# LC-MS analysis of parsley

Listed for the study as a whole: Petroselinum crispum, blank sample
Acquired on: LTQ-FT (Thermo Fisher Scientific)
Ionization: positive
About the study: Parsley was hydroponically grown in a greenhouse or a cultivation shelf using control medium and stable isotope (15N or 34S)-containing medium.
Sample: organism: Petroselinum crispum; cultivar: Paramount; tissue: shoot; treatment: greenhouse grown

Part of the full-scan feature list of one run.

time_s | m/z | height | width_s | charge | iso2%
3097 | 610.2342 | 2.7e5 | 15 | 1 | 6
3105 | 857.2132 | 1.4e5 | 14 | 1 | 11
3107 | 460.1812 | 2.3e5 | 16 | 1 | 2
3111 | 476.1760 | 1.5e5 | 16 | 1 | -
3130 | 607.1649 | 1.7e6 | 15 | 1 | 4
3130 | 466.2644 | 6.1e5 | 25 | 1 | 1
3132 | 751.2063 | 1.9e6 | 16 | 1 | 7
3132 | 693.1659 | 6.0e5 | 16 | 1 | 6
3138 | 442.2647 | 1.4e5 | 12 | 1 | -
3147 | 721.2332 | 5.7e5 | 14 | 1 | 8
3153 | 695.1801 | 2.3e6 | 14 | 1 | 5
3163 | 665.1712 | 1.6e5 | 12 | 1 | 6
3169 | 827.2022 | 1.7e5 | 17 | 1 | 9
3180 | 533.1949 | 2.0e5 | 15 | 1 | 5
3184 | 797.1915 | 3.4e5 | 15 | 1 | 10
3188 | 637.1762 | 1.7e5 | 15 | 1 | 5
3201 | 466.2644 | 2.1e5 | 15 | 1 | -
3225 | 635.1593 | 1.5e6 | 17 | 1 | 4
3255 | 655.1647 | 6.9e5 | 15 | 1 | 5
3263 | 807.2318 | 1.5e6 | 15 | 1 | 9
3293 | 625.1538 | 1.6e6 | 15 | 1 | 5
3293 | 642.1817 | 2.3e5 | 17 | 1 | 5
3304 | 490.1705 | 2.7e5 | 21 | 1 | 2
3304 | 309.0967 | 1.8e5 | 19 | 1 | -
3306 | 1083.4269 | 1.6e5 | 32 | 1 | 19
3336 | 655.1656 | 2.3e5 | 14 | 1 | 7
3344 | 634.2127 | 6.9e5 | 23 | 1 | 5
3346 | 617.1859 | 1.0e6 | 21 | 1 | 5
3346 | 453.1391 | 3.8e5 | 21 | 1 | 2
3352 | 559.1437 | 2.4e6 | 26 | 1 | 3
3352 | 395.0970 | 7.4e5 | 23 | 1 | 2
3354 | 576.1704 | 1.5e6 | 26 | 1 | 3
3354 | 1117.2847 | 2.3e5 | 21 | 1 | 23
3354 | 1134.3103 | 2.0e5 | 21 | 1 | 22
3367 | 490.1705 | 2.3e5 | 18 | 1 | 2
3393 | 678.3064 | 7.7e5 | 14 | 1 | 5
3395 | 634.2122 | 3.7e6 | 26 | 1 | 4
3395 | 1233.3688 | 1.1e6 | 18 | 1 | 23
3395 | 1069.3205 | 9.4e5 | 18 | 1 | 19
3395 | 1250.3964 | 7.9e5 | 20 | 1 | 25
3397 | 453.1385 | 5.8e6 | 22 | 1 | 1
3397 | 471.1495 | 1.9e6 | 22 | 1 | 2
3397 | 905.2729 | 8.7e5 | 16 | 1 | 13
3397 | 721.1987 | 3.0e5 | 16 | 1 | 6
3397 | 617.1700 | 1.9e5 | 24 | 1 | -
3399 | 617.1856 | 4.9e6 | 24 | 1 | 4
3399 | 435.1291 | 1.5e5 | 22 | 1 | -
3405 | 1175.3261 | 6.5e5 | 12 | 1 | 25
3405 | 847.2307 | 5.3e5 | 12 | 1 | 10
3405 | 1192.3546 | 4.4e5 | 12 | 1 | 25
3405 | 1011.2788 | 4.0e5 | 12 | 1 | 14
3411 | 490.1711 | 2.0e5 | 20 | 1 | -
3411 | 1048.3101 | 1.4e5 | 16 | 1 | 20
3415 | 436.1241 | 2.5e5 | 32 | 1 | -
3419 | 413.1077 | 1.4e6 | 32 | - | -
3419 | 953.2363 | 7.0e5 | 28 | - | -
3421 | 395.0967 | 6.7e6 | 30 | 1 | 1
3421 | 559.1439 | 5.0e6 | 30 | 1 | 3
3421 | 1117.2823 | 2.3e6 | 28 | 1 | 19
3423 | 576.1707 | 2.8e6 | 38 | 1 | 4
3425 | 789.1874 | 2.0e6 | 28 | 1 | 9
3425 | 954.2401 | 3.4e5 | 28 | 1 | -
3425 | 807.1992 | 3.3e5 | 26 | - | -
3425 | 1183.2802 | 1.5e5 | 24 | 1 | 31
3427 | 414.1114 | 2.2e5 | 32 | - | -
3429 | 1134.3099 | 1.0e6 | 31 | 1 | 20
3449 | 833.2489 | 3.3e5 | 15 | 1 | 11
3451 | 473.1440 | 1.5e5 | 17 | 1 | -
3509 | 305.1017 | 2.8e5 | 21 | 1 | -
3513 | 490.1704 | 1.9e5 | 19 | 1 | 3
3521 | 735.2113 | 9.5e5 | 17 | 1 | 7
3534 | 559.1442 | 1.9e5 | 26 | 1 | 4
3554 | 634.2125 | 1.6e5 | 22 | 1 | 6
3556 | 801.2224 | 1.9e5 | 13 | 1 | 11
3593 | 559.1440 | 3.0e5 | 26 | 1 | 4
3593 | 576.1706 | 2.4e5 | 26 | 1 | 4
3853 | 926.4660 | 3.0e5 | 15 | 1 | 12
3857 | 316.2844 | 1.4e5 | 13 | 1 | -
4222 | 550.2576 | 2.3e5 | 16 | 1 | 4
4228 | 228.1957 | 1.5e5 | 32 | 1 | -
4245 | 648.3303 | 1.6e5 | 15 | 1 | 7
4304 | 247.0599 | 2.1e5 | 25 | 1 | -
4318 | 217.0493 | 6.6e5 | 24 | 1 | 1
4324 | 677.3732 | 2.6e5 | 16 | 1 | 7
4326 | 694.3995 | 4.7e5 | 18 | 1 | 7
4351 | 599.4086 | 3.5e5 | 21 | 1 | 9
4372 | 811.3078 | 1.7e5 | 25 | 1 | 9
4374 | 404.2062 | 5.9e5 | 21 | 1 | 2
4376 | 387.1797 | 5.3e5 | 19 | 1 | 2
4376 | 790.3790 | 3.3e5 | 17 | 1 | 11
4398 | 504.3162 | 4.3e5 | 16 | 1 | 3
4398 | 469.2792 | 1.8e5 | 20 | 1 | 4
4400 | 253.0856 | 1.2e6 | 8 | - | -
4408 | 253.0817 | 1.4e5 | 8 | - | -
4414 | 505.1639 | 1.6e6 | 20 | 1 | 5
4416 | 253.0855 | 8.4e6 | 24 | 1 | 1
4416 | 254.0890 | 1.0e6 | 24 | 1 | 1
4452 | 724.4317 | 1.4e5 | 19 | 1 | 6
4466 | 259.1803 | 1.7e5 | 22 | 1 | -
4468 | 680.4055 | 2.5e5 | 20 | 1 | 5
4485 | 636.3795 | 3.9e5 | 19 | 1 | 5
4505 | 592.3532 | 4.8e5 | 19 | 1 | 5
4528 | 548.3275 | 5.0e5 | 20 | 1 | 5
4536 | 317.1017 | 3.0e5 | 23 | 1 | 1
4550 | 287.0908 | 1.1e7 | 23 | 1 | 1
4550 | 504.3016 | 4.1e5 | 21 | 1 | 7
4550 | 573.1752 | 3.7e5 | 22 | 1 | 6
4550 | 590.2017 | 1.4e5 | 25 | 1 | 6
4552 | 287.0874 | 1.8e5 | 23 | 1 | -
4553 | 746.2804 | 1.9e5 | 17 | 1 | 10
4577 | 460.2751 | 4.6e5 | 18 | 1 | 6
4586 | 220.1694 | 4.9e5 | 7 | - | -
4599 | 220.1694 | 1.1e6 | 14 | 1 | 1
4599 | 439.3313 | 5.2e5 | 18 | 1 | 4
4599 | 518.3234 | 2.0e5 | 22 | 1 | -
4599 | 221.1728 | 1.4e5 | 20 | 1 | -
4607 | 416.2489 | 2.3e5 | 20 | 1 | 7
4646 | 1102.8181 | 1.4e5 | 18 | 1 | -
4689 | 209.1170 | 8.4e5 | 24 | 1 | 1
4691 | 194.0937 | 1.6e5 | 22 | 1 | -
4693 | 194.0933 | 1.4e5 | 20 | 1 | -
4695 | 250.1436 | 4.9e5 | 28 | 1 | -
4699 | 478.2920 | 6.8e5 | 20 | 1 | 3
4703 | 209.1171 | 7.8e5 | 14 | - | -
4713 | 209.1173 | 2.2e5 | 8 | - | -
4729 | 359.2211 | 8.3e5 | 19 | 1 | 2
4729 | 341.2109 | 3.3e5 | 23 | 1 | 3
4729 | 376.2479 | 2.2e5 | 19 | 1 | -
4769 | 672.4155 | 4.0e5 | 19 | 1 | 5
4769 | 655.3893 | 2.7e5 | 19 | 1 | 6
4777 | 478.2919 | 8.7e5 | 19 | 1 | 2
4828 | 520.3389 | 7.5e5 | 21 | 1 | 3
4830 | 234.1850 | 4.5e5 | 15 | 1 | 1
4865 | 532.3474 | 3.2e5 | 19 | 1 | 4
4916 | 520.3387 | 2.1e6 | 23 | 1 | 2
4985 | 433.2579 | 1.1e6 | 24 | 1 | 2
4987 | 450.2847 | 4.9e5 | 26 | 1 | -
4997 | 373.2367 | 2.7e6 | 20 | 1 | 2
4997 | 355.2264 | 1.3e6 | 22 | 1 | 3
4997 | 390.2637 | 5.5e5 | 22 | 1 | 2
4997 | 395.2193 | 1.8e5 | 22 | 1 | -
4999 | 767.4495 | 1.5e5 | 20 | 1 | 13
5001 | 371.2216 | 3.3e5 | 24 | 1 | -
5005 | 826.5227 | 1.6e5 | 16 | 1 | 14
5011 | 454.2921 | 1.2e6 | 22 | 1 | 2
5038 | 450.2847 | 1.3e5 | 27 | 1 | 3
5083 | 343.2263 | 7.0e5 | 21 | 1 | 2
5183 | 248.2008 | 2.2e5 | 23 | 1 | -
5191 | 301.1066 | 9.8e5 | 22 | 1 | 1
5216 | 496.3388 | 1.6e6 | 28 | 1 | 2
5247 | 271.0961 | 2.9e6 | 24 | 1 | 1
5309 | 534.2941 | 1.4e5 | 21 | 1 | 9
5454 | 352.2480 | 2.3e5 | 24 | 1 | 2
5519 | 888.5309 | 1.5e5 | 51 | 1 | 12
5713 | 645.4002 | 1.8e5 | 37 | 1 | 7
5715 | 698.4457 | 1.6e6 | 39 | 1 | 7
5715 | 663.4105 | 2.7e5 | 36 | 1 | 8
5756 | 710.4470 | 3.6e5 | 24 | 1 | 8
5758 | 371.2212 | 9.0e5 | 21 | 1 | 2
5760 | 393.2036 | 2.1e5 | 26 | 1 | 3
5881 | 738.4299 | 6.5e5 | 22 | 1 | 5
5902 | 694.4033 | 9.5e5 | 20 | 1 | 5
5922 | 650.3773 | 1.0e6 | 21 | 1 | 6
5944 | 606.3511 | 1.3e6 | 21 | 1 | 7
5954 | 617.4203 | 2.8e5 | 35 | 1 | 7
5958 | 599.4095 | 6.4e5 | 56 | 1 | 6
5966 | 562.3250 | 2.6e6 | 20 | 1 | 6
5966 | 583.2559 | 2.0e5 | 22 | 1 | 12
5966 | 567.2820 | 1.7e5 | 20 | 1 | 9
5966 | 545.3002 | 1.5e5 | 20 | 1 | 8
5974 | 633.4159 | 2.2e5 | 43 | 1 | 9
5974 | 700.4643 | 1.7e5 | 35 | 1 | 9
5983 | 501.2735 | 1.9e5 | 22 | 1 | 9
5985 | 518.2987 | 2.8e6 | 22 | 1 | 7
5985 | 523.2553 | 3.7e5 | 22 | 1 | 7
5985 | 539.2293 | 2.6e5 | 22 | 1 | 13
6006 | 457.2471 | 2.2e5 | 18 | 1 | 8
6008 | 474.2727 | 2.5e6 | 18 | 1 | 7
6008 | 479.2290 | 3.7e5 | 16 | 1 | 8
6008 | 495.2030 | 2.3e5 | 16 | 1 | 12
6008 | 488.2895 | 1.8e5 | 16 | 1 | 10
6008 | 475.2723 | 1.6e5 | 18 | - | -
6009 | 794.5055 | 4.7e5 | 12 | 1 | 10
6013 | 430.2467 | 1.4e6 | 14 | 1 | 8
6015 | 435.2028 | 2.0e5 | 14 | 1 | -
6023 | 386.2210 | 1.4e5 | 13 | 1 | 10
6036 | 972.5793 | 2.3e5 | 12 | 1 | 18
6040 | 726.4784 | 1.1e6 | 22 | 1 | 7
6042 | 794.5061 | 1.8e5 | 12 | 1 | 10
6046 | 615.4038 | 1.7e6 | 50 | 1 | 7
6047 | 928.5514 | 8.9e5 | 12 | 1 | 13
6056 | 738.4801 | 2.0e5 | 16 | 1 | 10
6059 | 884.5232 | 2.5e6 | 12 | 1 | 12
6059 | 905.4557 | 2.3e5 | 12 | 1 | 15
6067 | 618.4289 | 2.1e5 | 13 | 1 | 8
6072 | 840.4971 | 5.9e6 | 11 | 1 | 13
6072 | 861.4291 | 6.1e5 | 11 | 1 | 14
6072 | 845.4564 | 1.6e5 | 12 | 1 | 11
6076 | 452.2438 | 1.6e5 | 11 | 1 | -
6080 | 798.4665 | 1.9e5 | 10 | - | -
